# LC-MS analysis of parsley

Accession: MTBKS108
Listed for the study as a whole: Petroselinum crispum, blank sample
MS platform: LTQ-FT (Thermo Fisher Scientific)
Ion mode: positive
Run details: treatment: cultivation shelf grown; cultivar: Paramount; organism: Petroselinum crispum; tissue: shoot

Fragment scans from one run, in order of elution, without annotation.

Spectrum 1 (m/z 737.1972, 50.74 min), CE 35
mz,intensity
219.116,19
271.098,999
433.174,36
471.207,19
475.183,17
489.240,106
519.147,882
605.256,56
651.231,36
719.319,26

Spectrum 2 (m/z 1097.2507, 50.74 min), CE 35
mz,intensity
601.318,119
603.345,112
849.206,66
891.347,164
949.424,82
1052.610,999
1053.524,458
1066.696,156
1077.809,74
1078.410,138

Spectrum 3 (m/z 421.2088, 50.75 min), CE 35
mz,intensity
219.232,323
269.330,342
323.173,999
332.109,415
360.798,421
375.058,559
376.447,449
393.046,967
402.409,800
403.414,644

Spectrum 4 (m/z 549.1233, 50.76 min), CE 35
mz,intensity
301.127,999
463.095,260
505.136,51
531.124,31

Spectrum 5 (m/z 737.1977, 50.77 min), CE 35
mz,intensity
219.119,29
271.066,999
433.170,37
471.289,19
475.206,25
489.274,100
519.170,880
605.160,69
651.231,51
718.674,19

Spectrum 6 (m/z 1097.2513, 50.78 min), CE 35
mz,intensity
417.195,171
428.125,158
600.391,171
653.500,146
847.882,190
968.463,178
1052.660,999
1053.611,483
1056.338,301
1078.738,220

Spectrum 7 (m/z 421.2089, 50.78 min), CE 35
mz,intensity
249.021,920
258.143,971
291.284,610
307.351,705
319.367,753
347.254,610
385.242,832
402.281,743
403.481,999
411.656,642

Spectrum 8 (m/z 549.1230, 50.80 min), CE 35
mz,intensity
301.171,999
302.164,126
463.087,260
464.180,50
505.147,59
506.096,11
531.100,30

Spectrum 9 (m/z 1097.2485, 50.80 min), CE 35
mz,intensity
600.386,644
689.401,202
704.152,202
762.055,349
934.501,237
977.262,257
1052.662,999
1053.407,476
1068.345,220
1078.618,748

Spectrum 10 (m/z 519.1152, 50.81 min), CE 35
mz,intensity
271.073,999
433.122,89
475.210,21
501.228,16

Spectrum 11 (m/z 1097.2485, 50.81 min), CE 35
mz,intensity
551.280,215
760.793,214
846.154,323
848.245,179
920.921,233
967.217,214
1053.573,999
1059.608,407
1079.487,500
1080.543,160

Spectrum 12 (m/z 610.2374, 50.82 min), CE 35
mz,intensity
290.901,78
309.137,999
327.203,59
345.089,98
520.687,73
521.318,181
539.161,428
556.901,539
574.852,170
592.342,196

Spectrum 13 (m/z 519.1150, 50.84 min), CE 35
mz,intensity
271.080,999
433.098,88
475.264,17
501.158,14

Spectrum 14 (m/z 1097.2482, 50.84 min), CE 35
mz,intensity
549.879,588
599.562,830
603.266,881
663.424,507
784.287,645
1052.567,562
1054.132,937
1054.868,639
1079.313,999
1083.380,644

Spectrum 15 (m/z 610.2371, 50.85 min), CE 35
mz,intensity
290.885,87
309.121,999
345.042,73
521.353,130
539.121,400
556.396,106
557.124,348
574.485,90
575.236,109
592.982,124

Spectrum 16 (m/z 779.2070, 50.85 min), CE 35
mz,intensity
271.106,836
433.098,87
475.277,33
501.318,26
519.167,999
520.183,13
531.187,52
693.160,34
760.466,66
761.405,22

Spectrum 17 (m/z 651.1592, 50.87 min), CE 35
mz,intensity
271.080,999
313.200,10
403.245,21
433.145,57
475.286,37
501.171,14
519.138,670
565.155,59
632.398,17
633.328,17

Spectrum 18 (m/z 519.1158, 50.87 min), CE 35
mz,intensity
271.093,999
433.149,70
475.212,15

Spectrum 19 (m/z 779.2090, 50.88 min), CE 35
mz,intensity
271.083,861
313.183,14
433.122,95
475.224,33
501.319,21
519.166,999
531.256,61
693.194,44
760.291,52
761.258,32

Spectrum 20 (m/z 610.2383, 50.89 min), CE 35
mz,intensity
290.898,104
309.172,999
327.108,62
345.047,120
521.141,193
539.097,457
557.022,405
574.470,60
575.287,143
592.444,111

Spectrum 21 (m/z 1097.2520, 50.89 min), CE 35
mz,intensity
667.609,232
749.695,128
757.754,203
832.210,192
1019.080,170
1053.579,999
1054.181,75
1079.748,257
1082.501,425

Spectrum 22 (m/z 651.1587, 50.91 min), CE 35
mz,intensity
271.098,999
403.262,23
433.156,55
475.259,37
501.293,15
519.181,666
565.133,62
632.364,16
633.245,18

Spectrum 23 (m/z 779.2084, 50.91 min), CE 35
mz,intensity
271.085,848
433.171,98
475.124,29
501.260,19
513.161,15
519.141,999
531.259,46
693.288,37
760.364,42
761.277,28

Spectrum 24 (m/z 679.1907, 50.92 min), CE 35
mz,intensity
271.116,999
519.121,75
522.177,78
547.168,34
593.232,188
635.375,57
646.207,42
647.336,217
660.328,290
661.379,112

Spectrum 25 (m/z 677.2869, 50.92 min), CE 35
mz,intensity
338.186,116
501.292,57
514.476,77
627.259,141
632.372,56
644.664,148
645.372,294
650.658,62
658.598,999
659.471,989

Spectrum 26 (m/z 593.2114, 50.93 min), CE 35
mz,intensity
343.102,125
417.313,455
469.051,104
487.240,387
493.060,125
507.130,519
525.064,123
565.556,91
573.185,226
575.110,999

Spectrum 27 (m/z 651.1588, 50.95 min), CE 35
mz,intensity
271.109,999
272.160,38
403.286,24
433.167,46
475.275,36
501.269,15
519.157,712
520.272,36
565.135,68
633.181,18

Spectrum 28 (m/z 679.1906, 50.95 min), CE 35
mz,intensity
271.083,999
519.230,61
522.270,89
593.190,148
635.219,46
643.325,39
647.291,183
660.281,215
661.247,167
662.278,31

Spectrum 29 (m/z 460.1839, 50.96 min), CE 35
mz,intensity
195.103,768
219.098,999
237.016,117
261.061,745
303.132,415
389.104,131
406.993,959
425.141,277
442.525,193
443.151,127

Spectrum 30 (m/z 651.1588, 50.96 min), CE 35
mz,intensity
271.076,999
272.131,734
273.114,513
435.108,63
477.296,37
519.415,226
520.361,394
521.182,820
567.256,105
635.358,55

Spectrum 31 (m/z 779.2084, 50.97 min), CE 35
mz,intensity
271.084,771
272.178,76
433.155,89
475.155,38
501.201,14
519.190,999
520.126,147
531.213,48
693.182,35
761.291,39

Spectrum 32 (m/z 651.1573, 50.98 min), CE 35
mz,intensity
271.101,999
272.135,30
403.202,24
433.184,48
475.198,39
501.199,15
519.161,685
520.230,34
565.137,74
633.239,17

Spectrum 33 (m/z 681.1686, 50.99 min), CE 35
mz,intensity
258.051,22
271.061,23
272.185,23
286.171,102
301.126,999
433.235,26
463.206,47
505.193,28
549.151,506
595.078,66

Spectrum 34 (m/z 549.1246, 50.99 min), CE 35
mz,intensity
301.168,646
302.135,999
303.213,162
463.241,82
464.180,366
465.251,75
506.187,82
507.231,19
532.109,54
533.244,17

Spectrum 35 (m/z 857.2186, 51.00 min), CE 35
mz,intensity
271.073,633
321.202,42
433.137,61
475.123,37
519.159,999
587.114,33
609.170,44
651.257,76
703.249,30
771.210,36

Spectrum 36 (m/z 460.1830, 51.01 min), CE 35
mz,intensity
195.069,694
219.113,999
261.156,637
285.245,84
303.071,357
389.159,187
406.985,762
425.061,210
442.299,119
443.014,206

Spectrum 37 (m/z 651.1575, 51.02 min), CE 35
mz,intensity
271.128,999
272.127,27
403.220,26
433.195,49
475.196,40
501.299,14
519.176,711
520.150,22
565.122,69
633.190,18

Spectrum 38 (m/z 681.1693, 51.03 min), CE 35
mz,intensity
258.071,26
271.070,16
272.196,18
286.077,97
301.096,999
433.173,24
463.199,48
505.182,44
549.142,550
594.980,81

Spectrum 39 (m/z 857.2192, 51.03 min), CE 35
mz,intensity
271.090,605
321.097,41
433.130,84
475.178,29
519.161,999
587.148,34
609.181,51
651.308,76
771.161,39
839.157,28

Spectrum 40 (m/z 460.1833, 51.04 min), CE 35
mz,intensity
195.123,934
219.090,999
261.142,706
285.210,70
303.234,454
389.066,160
407.194,918
424.366,83
425.106,245
442.653,427

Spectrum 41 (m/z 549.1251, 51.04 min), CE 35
mz,intensity
301.135,634
302.160,999
303.133,155
463.253,68
464.151,303
465.114,65
506.191,69
507.231,15
532.116,47
533.253,11

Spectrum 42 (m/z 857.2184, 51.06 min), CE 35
mz,intensity
271.090,582
321.126,50
433.221,72
475.188,31
519.145,999
587.224,21
609.228,46
651.277,67
703.157,33
771.076,29

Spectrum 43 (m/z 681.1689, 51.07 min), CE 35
mz,intensity
258.077,24
271.076,22
272.122,17
286.129,92
301.141,999
463.141,52
505.191,37
549.232,525
595.256,60
663.267,18

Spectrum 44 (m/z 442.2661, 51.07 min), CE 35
mz,intensity
163.031,209
258.926,192
292.905,679
295.135,559
398.357,999
424.417,683
425.221,419
426.903,169
428.510,149
433.735,151

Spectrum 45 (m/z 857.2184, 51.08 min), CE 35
mz,intensity
271.064,546
321.150,47
433.094,62
519.132,999
520.195,90
587.142,32
609.275,35
651.126,72
703.118,33
771.063,38

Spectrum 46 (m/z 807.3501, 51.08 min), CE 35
mz,intensity
490.305,12
519.213,13
612.782,16
613.398,243
645.265,133
652.314,33
684.233,48
757.282,15
775.323,999

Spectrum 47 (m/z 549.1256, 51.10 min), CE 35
mz,intensity
301.115,999
463.164,176
505.230,37
531.249,20

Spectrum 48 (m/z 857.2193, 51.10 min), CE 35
mz,intensity
271.090,545
321.167,42
433.215,70
519.148,999
520.192,82
587.193,34
609.192,42
651.198,68
703.145,33
771.046,31

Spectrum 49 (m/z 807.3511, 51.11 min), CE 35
mz,intensity
490.331,14
522.403,10
613.304,265
645.251,123
652.396,32
684.370,54
775.408,999

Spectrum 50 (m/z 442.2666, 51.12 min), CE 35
mz,intensity
163.069,168
241.277,126
293.143,279
295.075,999
299.271,122
367.680,120
368.877,260
398.364,575
419.821,175
424.484,485

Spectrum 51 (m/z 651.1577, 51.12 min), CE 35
mz,intensity
271.050,999
272.072,679
273.151,534
435.093,65
477.311,59
519.162,205
520.177,359
521.176,857
567.250,75
609.234,35

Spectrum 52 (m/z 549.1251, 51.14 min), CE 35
mz,intensity
301.150,999
463.106,150
505.120,30
531.112,18

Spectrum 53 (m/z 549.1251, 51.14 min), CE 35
mz,intensity
301.177,999
302.159,67
463.123,142
464.179,20
505.120,34
531.104,18

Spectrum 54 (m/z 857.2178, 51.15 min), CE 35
mz,intensity
271.134,515
321.207,54
433.165,64
519.184,999
520.149,71
587.232,28
609.212,44
651.154,73
703.203,34
771.087,37

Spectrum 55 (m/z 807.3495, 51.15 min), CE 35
mz,intensity
595.397,10
613.350,284
645.300,149
652.318,42
684.205,50
757.399,13
775.314,999
789.348,14

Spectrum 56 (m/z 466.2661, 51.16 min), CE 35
mz,intensity
294.887,95
297.203,64
380.314,66
383.340,55
385.752,68
403.371,48
405.939,61
422.271,999
423.171,121
448.336,248

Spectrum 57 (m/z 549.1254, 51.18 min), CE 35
mz,intensity
301.126,999
463.102,118
505.173,22
531.190,17

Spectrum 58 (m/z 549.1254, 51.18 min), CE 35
mz,intensity
301.137,999
302.154,87
463.089,122
464.137,19
505.148,30
531.128,16

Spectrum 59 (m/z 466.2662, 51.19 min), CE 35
mz,intensity
258.978,67
287.336,41
294.918,184
297.320,54
301.228,43
421.660,282
422.349,999
423.278,59
430.405,44
448.352,190

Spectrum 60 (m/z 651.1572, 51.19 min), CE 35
mz,intensity
271.079,999
272.070,753
273.159,518
434.166,44
435.103,94
519.161,165
520.174,425
521.225,942
567.118,105
635.366,45

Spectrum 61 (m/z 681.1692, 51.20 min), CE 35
mz,intensity
258.178,27
286.087,99
301.140,999
302.220,130
433.194,20
463.180,43
505.178,38
549.156,544
550.194,130
595.068,78

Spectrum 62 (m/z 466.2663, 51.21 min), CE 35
mz,intensity
258.991,49
271.320,49
272.185,69
294.880,252
380.084,61
404.396,111
422.251,999
423.270,110
448.433,210
450.858,137

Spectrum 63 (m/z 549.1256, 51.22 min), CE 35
mz,intensity
301.149,999
302.130,92
463.081,111
464.071,19
505.108,26
531.130,14

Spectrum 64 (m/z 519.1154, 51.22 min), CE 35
mz,intensity
271.103,999
433.098,167
475.182,39
501.234,33

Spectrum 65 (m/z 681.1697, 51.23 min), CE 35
mz,intensity
258.086,31
286.160,92
301.130,999
302.129,133
433.239,26
463.055,46
505.198,34
549.142,562
550.139,114
595.088,64

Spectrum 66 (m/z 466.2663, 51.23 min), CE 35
mz,intensity
305.349,126
327.157,144
333.355,249
402.228,128
405.732,114
421.197,205
423.281,731
449.361,999
450.334,164
457.705,169

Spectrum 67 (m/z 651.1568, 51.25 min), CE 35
mz,intensity
271.123,999
313.180,11
403.184,21
433.234,50
475.169,38
501.264,15
519.243,639
565.213,57
632.303,18
633.178,15

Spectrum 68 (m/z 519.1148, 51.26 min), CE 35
mz,intensity
271.154,999
433.111,195
475.274,45
501.248,40

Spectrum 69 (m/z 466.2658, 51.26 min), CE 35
mz,intensity
241.068,100
305.138,196
309.334,131
333.101,106
338.193,120
423.268,999
424.658,120
448.388,117
449.242,587
466.272,171

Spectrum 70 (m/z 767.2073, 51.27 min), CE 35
mz,intensity
258.122,43
271.172,33
301.127,813
463.188,79
505.173,48
519.181,61
549.160,999
635.182,45
681.174,94
748.249,31

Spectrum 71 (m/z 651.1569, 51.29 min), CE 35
mz,intensity
271.095,999
313.232,12
403.310,24
433.146,54
475.245,41
501.265,14
519.153,648
565.163,56
632.326,11
633.321,18

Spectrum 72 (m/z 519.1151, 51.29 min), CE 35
mz,intensity
271.085,999
433.161,212
475.221,32
501.036,31

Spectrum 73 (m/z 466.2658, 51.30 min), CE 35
mz,intensity
201.089,284
210.765,182
291.144,192
305.232,458
398.843,164
421.165,218
423.267,225
436.959,148
449.415,999
450.262,149

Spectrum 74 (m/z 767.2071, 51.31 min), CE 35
mz,intensity
258.134,33
286.137,31
301.163,764
463.171,92
505.089,38
519.345,49
549.133,999
635.126,45
681.116,71
748.977,28

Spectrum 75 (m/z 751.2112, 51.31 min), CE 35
mz,intensity
271.063,573
313.202,12
433.210,64
475.195,28
501.193,15
503.277,45
519.232,999
665.197,34
732.260,16
733.234,41

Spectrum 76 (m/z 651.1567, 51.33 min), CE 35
mz,intensity
271.134,999
403.273,23
433.197,50
475.201,36
501.202,18
519.159,663
565.142,59
633.336,12

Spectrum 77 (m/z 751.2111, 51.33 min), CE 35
mz,intensity
271.075,557
433.165,79
475.207,34
485.309,14
501.214,11
503.200,54
519.134,999
665.205,34
732.670,13
733.384,27

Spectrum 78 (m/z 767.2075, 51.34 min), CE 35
mz,intensity
258.103,63
301.177,806
463.203,82
505.237,37
519.291,58
549.208,999
635.251,62
681.275,93
748.602,46
749.438,29

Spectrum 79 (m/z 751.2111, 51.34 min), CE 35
mz,intensity
271.082,500
272.131,39
433.146,65
475.169,33
485.347,11
503.251,40
519.170,999
520.159,114
665.162,31
733.238,30

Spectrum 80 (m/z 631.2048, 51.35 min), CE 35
mz,intensity
291.191,182
323.158,999
365.220,275
553.231,175
571.250,560
586.421,106
587.493,485
595.248,130
612.474,161
613.388,532

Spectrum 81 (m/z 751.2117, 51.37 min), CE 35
mz,intensity
271.088,578
313.113,12
433.113,74
475.196,35
485.265,11
501.168,14
503.334,46
519.143,999
665.221,27
733.048,26

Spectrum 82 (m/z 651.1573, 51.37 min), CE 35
mz,intensity
271.151,999
272.126,22
403.315,25
433.145,45
475.236,35
501.189,12
519.166,693
520.147,25
565.146,68
633.184,12

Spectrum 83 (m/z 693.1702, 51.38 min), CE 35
mz,intensity
271.168,999
445.252,31
475.211,35
501.204,25
519.236,385
607.211,201
649.178,34
661.237,81
674.194,70
675.261,230

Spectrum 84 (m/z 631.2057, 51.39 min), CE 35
mz,intensity
291.218,226
323.178,999
365.191,325
535.136,202
571.272,423
586.466,264
587.564,412
595.296,220
612.654,320
613.402,515

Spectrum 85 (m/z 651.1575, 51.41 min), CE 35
mz,intensity
271.146,999
272.206,25
403.288,23
433.164,47
475.243,39
501.274,16
519.134,698
520.156,27
565.119,67
633.166,14

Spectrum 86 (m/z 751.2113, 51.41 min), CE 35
mz,intensity
271.155,473
272.156,11
433.212,55
475.294,31
485.261,10
503.296,43
519.155,999
520.194,29
665.190,29
733.203,18

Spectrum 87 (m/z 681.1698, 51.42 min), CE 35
mz,intensity
258.154,21
286.124,95
301.119,999
433.141,21
463.228,54
505.273,39
549.195,540
595.171,64
648.357,21
663.123,16

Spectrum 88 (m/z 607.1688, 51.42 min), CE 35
mz,intensity
271.053,999
403.109,27
457.124,15
475.127,769

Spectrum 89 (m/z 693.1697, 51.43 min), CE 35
mz,intensity
271.112,999
433.234,28
445.261,33
475.136,31
519.190,397
607.140,166
649.237,32
661.281,63
674.328,39
675.255,100

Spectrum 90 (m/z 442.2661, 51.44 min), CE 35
mz,intensity
132.985,47
150.012,48
162.904,53
240.906,76
258.803,444
262.756,256
292.835,602
295.109,999
397.780,53
423.688,139

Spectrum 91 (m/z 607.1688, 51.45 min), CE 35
mz,intensity
271.091,999
403.223,28
457.220,15
475.126,749

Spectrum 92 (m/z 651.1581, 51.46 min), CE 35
mz,intensity
271.113,999
272.110,40
403.282,24
433.211,46
475.250,44
501.180,16
519.194,722
520.233,46
565.085,71
607.289,13

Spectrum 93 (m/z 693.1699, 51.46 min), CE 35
mz,intensity
271.093,999
433.154,28
445.239,33
475.191,33
501.216,22
519.151,377
607.150,167
649.257,33
661.270,47
675.352,76

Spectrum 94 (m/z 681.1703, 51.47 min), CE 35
mz,intensity
258.079,24
286.094,98
301.117,999
433.248,25
463.151,49
505.227,33
549.165,554
595.195,68
648.432,20
663.171,18

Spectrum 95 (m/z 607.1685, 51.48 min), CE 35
mz,intensity
271.128,999
403.208,29
457.223,15
475.138,734

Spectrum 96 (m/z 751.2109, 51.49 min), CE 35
mz,intensity
271.143,437
272.105,325
273.190,39
433.140,50
434.176,50
504.253,53
519.205,465
520.185,999
521.189,182
666.136,44

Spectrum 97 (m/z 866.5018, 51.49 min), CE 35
mz,intensity
627.525,493
719.337,430
737.525,366
822.284,669
830.210,999
834.400,618

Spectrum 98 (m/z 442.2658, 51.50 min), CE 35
mz,intensity
258.768,157
264.023,124
294.097,519
295.121,465
296.118,688
343.225,80
399.336,575
425.254,999
426.026,403
434.338,72

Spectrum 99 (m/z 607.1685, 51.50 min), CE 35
mz,intensity
271.073,999
272.109,337
313.023,11
403.242,40
404.175,18
457.216,11
475.151,668
476.240,372

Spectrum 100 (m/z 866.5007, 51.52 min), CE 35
mz,intensity
293.211,389
402.039,390
683.883,639
721.484,660
805.735,480
820.570,615
838.238,570
848.507,999

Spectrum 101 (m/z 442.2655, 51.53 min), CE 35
mz,intensity
258.780,237
259.985,165
263.806,110
292.851,265
293.922,569
294.913,999
296.067,969
399.294,265
407.309,78
415.372,63

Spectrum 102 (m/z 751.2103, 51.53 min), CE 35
mz,intensity
271.106,460
272.114,312
273.171,49
434.110,53
476.171,33
504.296,50
519.211,480
520.179,999
521.168,219
666.100,42

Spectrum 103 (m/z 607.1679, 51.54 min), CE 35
mz,intensity
271.088,999
272.039,363
313.233,13
403.241,34
404.291,14
475.149,639
476.254,489

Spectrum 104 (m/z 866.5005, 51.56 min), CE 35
mz,intensity
433.100,426
618.535,513
830.392,469
848.565,999

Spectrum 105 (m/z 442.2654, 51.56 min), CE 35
mz,intensity
258.793,207
260.099,162
263.807,119
293.047,163
293.890,247
295.090,800
296.187,432
399.334,538
424.752,108
425.414,999

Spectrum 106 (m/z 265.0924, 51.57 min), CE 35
mz,intensity
133.055,35
138.991,50
145.016,146
156.866,29
199.167,38
207.237,24
210.761,35
221.170,39
228.978,999
247.019,726

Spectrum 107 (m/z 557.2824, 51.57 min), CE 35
mz,intensity
306.081,176
313.191,565
392.295,398
395.198,331
427.211,129
508.444,127
512.560,261
513.512,291
539.405,999
547.954,138

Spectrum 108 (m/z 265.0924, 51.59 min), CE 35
mz,intensity
108.903,30
117.013,42
144.960,73
148.890,37
175.930,28
190.174,34
219.092,67
222.158,56
228.902,999
246.983,875

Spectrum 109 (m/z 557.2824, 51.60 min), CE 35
mz,intensity
203.091,149
291.149,170
313.134,224
368.346,157
381.259,170
392.292,328
452.668,199
513.302,184
524.293,246
539.358,999

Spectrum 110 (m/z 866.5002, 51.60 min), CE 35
mz,intensity
287.354,533
547.356,373
549.060,314
582.530,437
619.081,725
630.485,309
724.348,309
807.845,524
839.360,373
849.445,999

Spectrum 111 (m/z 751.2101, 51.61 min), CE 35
mz,intensity
271.096,485
272.103,351
273.088,54
433.124,50
434.157,65
504.225,48
519.274,607
520.200,999
521.259,202
666.191,54

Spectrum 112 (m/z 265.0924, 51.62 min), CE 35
mz,intensity
138.931,122
144.919,55
148.971,68
157.101,56
206.910,40
218.985,65
221.227,41
229.036,999
237.268,55
247.028,613

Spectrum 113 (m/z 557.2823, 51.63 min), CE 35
mz,intensity
245.149,232
264.887,218
271.235,264
309.304,255
494.076,206
513.252,207
521.417,258
524.783,266
538.717,999
539.501,433

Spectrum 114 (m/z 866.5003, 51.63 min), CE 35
mz,intensity
271.122,102
287.335,146
301.127,101
553.373,119
716.706,141
726.311,119
733.328,93
828.261,102
847.322,137
849.478,999

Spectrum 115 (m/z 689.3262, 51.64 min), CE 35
mz,intensity
423.398,202
513.137,249
527.597,184
645.424,262
652.422,239
657.356,872
661.714,421
670.502,694
671.432,999
672.067,328

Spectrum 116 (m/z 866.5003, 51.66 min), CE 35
mz,intensity
301.115,179
465.303,441
549.344,298
559.124,289
647.765,180
751.368,246
802.574,196
832.036,374
835.458,179
849.320,999

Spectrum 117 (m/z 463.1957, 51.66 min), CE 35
mz,intensity
196.249,21
301.183,241
315.281,31
316.266,35
331.239,999
349.003,75
427.165,79
433.522,26
444.545,43
445.316,116

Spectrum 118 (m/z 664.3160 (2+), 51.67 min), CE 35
mz,intensity
385.322,58
386.139,42
451.252,47
452.034,273
478.326,85
479.196,253
598.185,45
631.349,999
632.324,413
903.001,93
